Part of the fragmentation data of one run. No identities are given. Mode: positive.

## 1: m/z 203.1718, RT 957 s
```
1) 67.0548  1567
2) 69.0690  1107
3) 79.0545  1199
4) 81.0696  2588
5) 91.0541  4912
6) 93.0696  1906
7) 95.0854  3247
8) 105.0692  10000
9) 106.0747  768
10) 107.0847  1388
11) 109.1007  1809
12) 119.0851  4412
13) 120.0877  711
14) 121.1019  1167
15) 131.0850  773
16) 133.1008  4480
17) 134.1037  591
18) 145.1037  728
19) 147.1172  5239
20) 148.1200  724
21) 160.1238  471
22) 161.1334  1465
```

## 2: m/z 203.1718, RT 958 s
```
1) 67.0547  1643
2) 69.0695  1382
3) 79.0530  1628
4) 81.0703  2394
5) 91.0540  4824
6) 93.0693  2003
7) 95.0854  3071
8) 105.0699  10000
9) 106.0744  1167
10) 107.0845  1876
11) 109.1006  2135
12) 117.0703  858
13) 119.0857  4351
14) 121.1021  1464
15) 131.0843  932
16) 133.1019  4131
17) 145.1007  1320
18) 147.1175  6245
19) 148.1192  827
20) 159.1175  632
21) 160.1263  629
22) 161.1318  1603
```

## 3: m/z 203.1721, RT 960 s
```
1) 67.0541  1919
2) 69.0687  891
3) 77.0376  667
4) 79.0538  1666
5) 81.0700  1979
6) 91.0545  4492
7) 93.0696  1627
8) 95.0849  2622
9) 105.0698  10000
10) 107.0861  1719
11) 109.1009  1548
12) 117.0695  858
13) 119.0853  5264
14) 120.0894  779
15) 121.1029  1075
16) 131.0871  822
17) 133.1015  4966
18) 145.0998  1538
19) 147.1169  5830
20) 148.1176  674
21) 161.1309  1777
22) 173.1332  677
```

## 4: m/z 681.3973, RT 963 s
```
1) 159.1174  1057
2) 231.1481  1151
3) 241.1213  1747
4) 241.2014  2500
5) 257.1202  1788
6) 259.1305  1527
7) 269.1880  2040
8) 287.1995  5972
9) 288.2005  1140
10) 297.1867  4519
11) 313.1816  2595
12) 314.1797  1318
13) 315.1963  10000
14) 316.1982  1925
15) 331.1904  3901
16) 332.1950  1820
17) 333.2010  4185
18) 333.3054  1014
19) 349.2127  1433
20) 663.4030  1580
21) 664.4033  1589
22) 681.3992  6431
```

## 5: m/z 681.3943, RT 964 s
```
1) 109.1007  902
2) 241.1938  1410
3) 251.1741  1042
4) 257.1118  1962
5) 258.1227  1200
6) 269.1866  1997
7) 287.2039  4736
8) 288.2025  1077
9) 297.1903  3135
10) 298.1922  1007
11) 313.1758  3677
12) 315.1939  8721
13) 316.1997  3459
14) 317.2446  867
15) 331.1880  6172
16) 332.1974  3118
17) 333.2054  4624
18) 334.2037  1664
19) 349.2047  2216
20) 663.3906  3599
21) 664.4455  1349
22) 681.3954  10000
```

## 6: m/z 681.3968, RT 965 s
```
1) 175.0785  958
2) 185.1376  1112
3) 203.0711  972
4) 231.1271  1154
5) 241.1974  1350
6) 257.1199  2035
7) 269.1961  1224
8) 287.1994  3923
9) 288.2052  986
10) 297.1845  4148
11) 313.1793  5791
12) 315.1967  9009
13) 316.1962  1440
14) 331.1919  10000
15) 332.1994  1937
16) 333.2020  4189
17) 349.1982  1412
18) 645.3723  1203
19) 663.3924  5103
20) 663.5337  965
21) 664.3868  1986
22) 681.3924  6548
```

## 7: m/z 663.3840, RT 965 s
```
1) 86.8675  623
2) 203.0701  969
3) 221.0800  784
4) 241.1861  598
5) 247.1319  598
6) 257.1191  1179
7) 277.1329  657
8) 287.2051  1719
9) 297.1877  2283
10) 313.1804  3547
11) 314.1903  699
12) 315.1947  4761
13) 316.2000  935
14) 317.2181  632
15) 331.1915  10000
16) 332.1984  2047
17) 333.2080  1129
18) 334.2221  884
19) 349.1966  1104
20) 349.2543  640
21) 627.3589  632
22) 663.3874  4272
```

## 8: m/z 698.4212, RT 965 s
```
1) 257.1218  989
2) 258.1253  623
3) 287.2390  732
4) 297.1718  1028
5) 313.1856  3362
6) 313.2458  623
7) 314.1802  1049
8) 315.1941  5005
9) 316.2022  1078
10) 316.2603  633
11) 331.1882  10000
12) 332.1985  1335
13) 333.2118  1009
14) 349.2070  1177
15) 350.2182  623
16) 628.3964  722
17) 645.4265  613
18) 663.3890  6152
19) 663.5814  742
20) 664.3931  5195
21) 665.3849  1671
22) 679.3809  762
```

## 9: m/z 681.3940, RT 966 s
```
1) 163.0791  373
2) 203.0702  475
3) 241.1948  470
4) 257.1173  1492
5) 258.1165  453
6) 269.1892  458
7) 287.2017  1190
8) 297.1877  1381
9) 313.1812  3787
10) 314.1842  1099
11) 315.1969  4827
12) 316.2005  1472
13) 331.1908  10000
14) 332.1963  1637
15) 333.2072  951
16) 349.2040  1406
17) 350.2076  387
18) 645.3773  527
19) 663.3947  3770
20) 664.3926  2192
21) 665.4111  410
22) 681.3923  2396
```

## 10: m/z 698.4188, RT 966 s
```
1) 231.1548  434
2) 257.1155  1893
3) 287.1963  419
4) 295.1805  599
5) 297.1835  1661
6) 313.1819  3181
7) 314.1919  1071
8) 315.1980  4258
9) 316.2004  891
10) 331.1924  10000
11) 332.1894  1527
12) 333.2062  599
13) 349.1938  1453
14) 350.1962  546
15) 627.3735  524
16) 645.3743  1025
17) 645.4429  442
18) 647.4105  464
19) 663.3908  9160
20) 664.3903  4229
21) 665.3279  427
22) 665.3950  1489
```

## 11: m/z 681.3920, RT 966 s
```
1) 203.0713  518
2) 231.1379  327
3) 257.1144  1769
4) 258.1187  433
5) 287.2040  623
6) 288.2020  312
7) 297.1844  1235
8) 313.1801  3596
9) 314.1851  951
10) 315.1962  5928
11) 316.1987  1361
12) 331.1903  10000
13) 332.1931  2058
14) 333.2039  798
15) 349.2019  1094
16) 350.2032  450
17) 627.3718  383
18) 645.3690  446
19) 663.3923  3936
20) 664.3884  2178
21) 665.3848  522
22) 681.3994  1119
```

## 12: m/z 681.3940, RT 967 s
```
1) 203.0679  699
2) 239.1040  263
3) 257.1204  1295
4) 287.2041  292
5) 295.1715  345
6) 297.1842  1343
7) 313.1794  3572
8) 314.1846  739
9) 315.1948  5327
10) 316.1995  1355
11) 331.1905  10000
12) 332.1960  1903
13) 333.2016  563
14) 349.2037  1288
15) 350.2079  309
16) 609.3528  260
17) 627.3669  264
18) 645.3835  434
19) 663.3916  4202
20) 664.3902  1958
21) 665.3996  760
22) 681.3936  1294
```

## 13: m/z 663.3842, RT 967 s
```
1) 95.0818  292
2) 109.1023  302
3) 161.0650  389
4) 203.0686  732
5) 221.0879  452
6) 229.1242  355
7) 239.1052  389
8) 241.1192  556
9) 257.1143  1228
10) 287.1923  339
11) 295.1651  411
12) 297.1875  945
13) 298.1949  459
14) 313.1823  2365
15) 314.1899  374
16) 315.1958  4043
17) 316.1944  804
18) 331.1895  10000
19) 332.1980  2061
20) 349.1952  1146
21) 350.2130  512
22) 663.3845  3677
```

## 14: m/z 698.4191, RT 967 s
```
1) 255.1570  422
2) 257.1203  2900
3) 258.1147  789
4) 297.1850  634
5) 313.1774  3459
6) 314.1800  1478
7) 315.1926  5386
8) 316.1929  1372
9) 331.1898  10000
10) 331.3334  615
11) 332.1951  1895
12) 332.2448  1025
13) 333.1919  683
14) 333.2326  782
15) 349.1977  839
16) 350.2015  534
17) 627.3838  485
18) 645.3738  733
19) 645.5358  714
20) 663.3903  9072
21) 664.3928  3901
22) 665.3972  708
```

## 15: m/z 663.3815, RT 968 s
```
1) 163.0779  263
2) 187.0734  297
3) 203.0745  868
4) 207.0663  234
5) 221.0800  542
6) 229.1198  486
7) 241.1335  602
8) 257.1173  1294
9) 258.1199  279
10) 295.1705  347
11) 297.1876  1172
12) 298.1896  455
13) 313.1782  3394
14) 314.1829  959
15) 315.1948  4473
16) 316.1989  991
17) 331.1898  10000
18) 331.3044  234
19) 332.1919  2046
20) 333.2019  436
21) 349.2017  1289
22) 663.3903  3730
```

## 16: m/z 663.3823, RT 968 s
```
1) 203.0741  864
2) 204.0731  219
3) 205.0843  344
4) 221.0875  216
5) 230.1324  235
6) 239.1074  306
7) 241.1247  314
8) 257.1175  681
9) 297.1839  1443
10) 298.1866  574
11) 313.1819  3140
12) 314.1804  1033
13) 314.2611  232
14) 315.1939  5117
15) 316.1982  1243
16) 329.1844  219
17) 331.1924  10000
18) 332.1921  2469
19) 333.1983  768
20) 349.2006  1421
21) 351.2247  260
22) 663.3861  4280
```

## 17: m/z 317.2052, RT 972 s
```
1) 79.0547  597
2) 91.0540  5850
3) 91.1016  605
4) 95.0850  807
5) 105.0703  3430
6) 107.0842  605
7) 109.0997  1063
8) 117.0699  10000
9) 118.0733  1156
10) 119.0476  1730
11) 131.0879  2196
12) 133.0651  3188
13) 141.0690  768
14) 143.0864  652
15) 143.1315  644
16) 145.0701  1008
17) 145.0986  1125
18) 155.0831  784
19) 159.0802  683
20) 185.1145  760
21) 187.1518  815
22) 205.0961  962
```

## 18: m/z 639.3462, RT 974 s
```
1) 177.0890  1288
2) 191.1057  1177
3) 197.1340  2686
4) 215.1483  3096
5) 231.1326  1449
6) 241.1229  1808
7) 241.1960  1543
8) 243.1363  5850
9) 244.1369  1202
10) 269.1869  2183
11) 271.1301  6787
12) 272.1405  1509
13) 287.2031  7646
14) 288.2041  1935
15) 289.1446  7632
16) 290.1505  1960
17) 297.1852  6855
18) 307.1540  2686
19) 315.1953  10000
20) 316.2057  1594
21) 333.2088  4236
22) 334.2072  1552
```

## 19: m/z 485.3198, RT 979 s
```
1) 123.0838  423
2) 165.1326  685
3) 175.1417  905
4) 221.2175  643
5) 241.1724  541
6) 249.1822  432
7) 385.2554  482
8) 403.3063  592
9) 449.2824  567
10) 467.3149  10000
11) 468.3155  4314
12) 469.3241  837
13) 485.3199  8687
```

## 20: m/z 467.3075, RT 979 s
```
1) 109.0992  10000
2) 149.1308  9015
3) 175.1644  8195
4) 339.2151  8030
```

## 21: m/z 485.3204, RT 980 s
```
1) 109.0991  319
2) 163.1489  373
3) 173.1378  301
4) 187.1451  403
5) 221.1544  355
6) 236.1699  433
7) 249.1375  421
8) 249.2072  415
9) 315.1782  325
10) 339.9334  373
11) 381.2409  457
12) 421.3062  385
13) 423.2899  337
14) 423.3359  319
15) 438.3608  391
16) 439.3077  319
17) 449.2950  463
18) 449.3398  631
19) 467.3124  9072
20) 468.3211  2683
21) 469.3126  553
22) 485.3264  10000
```

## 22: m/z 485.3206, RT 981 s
```
1) 147.1116  425
2) 189.2020  456
3) 199.1437  412
4) 204.1529  356
5) 221.1517  381
6) 233.1535  425
7) 273.1924  481
8) 275.2086  425
9) 321.2817  369
10) 333.2803  375
11) 371.2391  468
12) 421.3111  706
13) 423.3182  350
14) 425.2880  344
15) 427.3112  393
16) 439.3149  487
17) 440.3856  369
18) 449.3045  825
19) 467.3141  8325
20) 468.3165  2666
21) 469.3273  1906
22) 485.3246  10000
```

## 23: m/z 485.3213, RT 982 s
```
1) 125.1115  245
2) 143.0973  237
3) 147.1141  359
4) 158.1114  330
5) 175.1458  412
6) 187.1454  249
7) 189.1611  318
8) 227.1765  351
9) 405.3129  367
10) 421.3030  306
11) 423.3255  730
12) 431.3409  310
13) 433.3994  253
14) 437.3040  257
15) 449.3092  428
16) 457.3355  249
17) 467.3185  6865
18) 467.4702  241
19) 468.3185  2761
20) 469.3255  1248
21) 470.3232  253
22) 485.3227  10000
```

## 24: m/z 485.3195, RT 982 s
```
1) 107.0824  340
2) 177.1533  346
3) 187.1453  359
4) 191.1494  458
5) 201.1610  439
6) 203.1403  396
7) 221.1536  340
8) 233.1504  427
9) 241.1970  383
10) 249.1760  377
11) 304.1986  377
12) 344.2035  421
13) 421.3058  421
14) 422.3145  464
15) 423.3278  847
16) 423.3712  884
17) 427.3138  359
18) 449.3052  600
19) 467.3166  8799
20) 468.3224  4417
21) 469.3380  1385
22) 485.3246  10000
```

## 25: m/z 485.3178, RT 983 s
```
1) 174.1086  604
2) 175.1406  676
3) 187.1463  709
4) 203.1406  467
5) 219.1547  499
6) 223.1284  547
7) 247.1734  419
8) 249.1492  822
9) 255.2103  395
10) 421.3129  644
11) 423.3376  934
12) 439.3055  531
13) 467.3156  9878
14) 468.3148  3076
15) 469.3360  1908
16) 485.3249  10000
```

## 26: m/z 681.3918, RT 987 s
```
1) 203.0928  793
2) 257.1130  2356
3) 287.1928  881
4) 295.1649  896
5) 297.1844  800
6) 313.1803  4268
7) 314.1828  852
8) 315.1963  8564
9) 316.1997  1482
10) 317.2012  659
11) 329.1714  726
12) 331.1903  10000
13) 332.1977  1704
14) 333.2098  919
15) 349.1963  1252
16) 645.3702  845
17) 645.4243  956
18) 663.3828  7261
19) 663.5572  859
20) 664.3860  4844
21) 665.3789  659
22) 665.4258  911
```

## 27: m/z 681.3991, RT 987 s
```
1) 135.1204  408
2) 149.0643  470
3) 203.0832  506
4) 257.1151  1812
5) 297.1876  723
6) 313.1808  3489
7) 314.1819  547
8) 315.1935  9946
9) 315.3001  500
10) 316.1981  2224
11) 329.1666  562
12) 331.1900  8433
13) 332.1960  2192
14) 333.2044  676
15) 349.1995  1599
16) 350.1993  433
17) 451.9084  408
18) 645.3808  1063
19) 646.3655  645
20) 663.3851  10000
21) 664.3913  4902
22) 665.4035  950
```

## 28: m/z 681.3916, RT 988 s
```
1) 189.0939  301
2) 203.0735  363
3) 257.1184  1261
4) 258.1243  472
5) 285.1738  393
6) 295.1671  340
7) 297.1832  455
8) 313.1791  2698
9) 314.1850  390
10) 315.1978  10000
11) 316.2009  2185
12) 331.1900  6958
13) 332.1915  1571
14) 333.2064  715
15) 349.2015  1128
16) 350.1920  478
17) 645.3738  765
18) 646.3881  410
19) 663.3895  9370
20) 663.5821  387
21) 664.3898  4402
22) 665.4035  1272
```

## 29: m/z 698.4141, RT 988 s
```
1) 127.1144  660
2) 255.1189  680
3) 271.1976  580
4) 275.1243  610
5) 297.1859  650
6) 313.1791  2350
7) 315.1967  5669
8) 316.1973  1650
9) 316.2879  660
10) 317.2026  840
11) 331.1915  7822
12) 332.1976  1930
13) 335.2201  590
14) 335.3005  790
15) 350.2210  660
16) 645.3865  1250
17) 646.3837  580
18) 647.3777  640
19) 663.3969  10000
20) 663.6897  590
21) 664.3962  4700
22) 665.5124  680
```

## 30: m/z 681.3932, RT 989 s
```
1) 147.1195  174
2) 203.0727  222
3) 225.1217  203
4) 257.1168  1031
5) 295.1766  332
6) 297.1884  361
7) 313.1798  2568
8) 314.1825  645
9) 315.1952  10000
10) 316.1996  1971
11) 317.1999  330
12) 331.1908  5957
13) 332.1919  1024
14) 333.2098  403
15) 349.1965  977
16) 350.1986  191
17) 350.2350  247
18) 645.3754  755
19) 646.4019  328
20) 663.3845  8975
21) 664.3897  3406
22) 665.3901  841
```

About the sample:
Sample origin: Eremophila platycalyx
MS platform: micrOTOF-Q II
Material: leaf extract
Setting: eremean
Phylogenetic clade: h11
Title: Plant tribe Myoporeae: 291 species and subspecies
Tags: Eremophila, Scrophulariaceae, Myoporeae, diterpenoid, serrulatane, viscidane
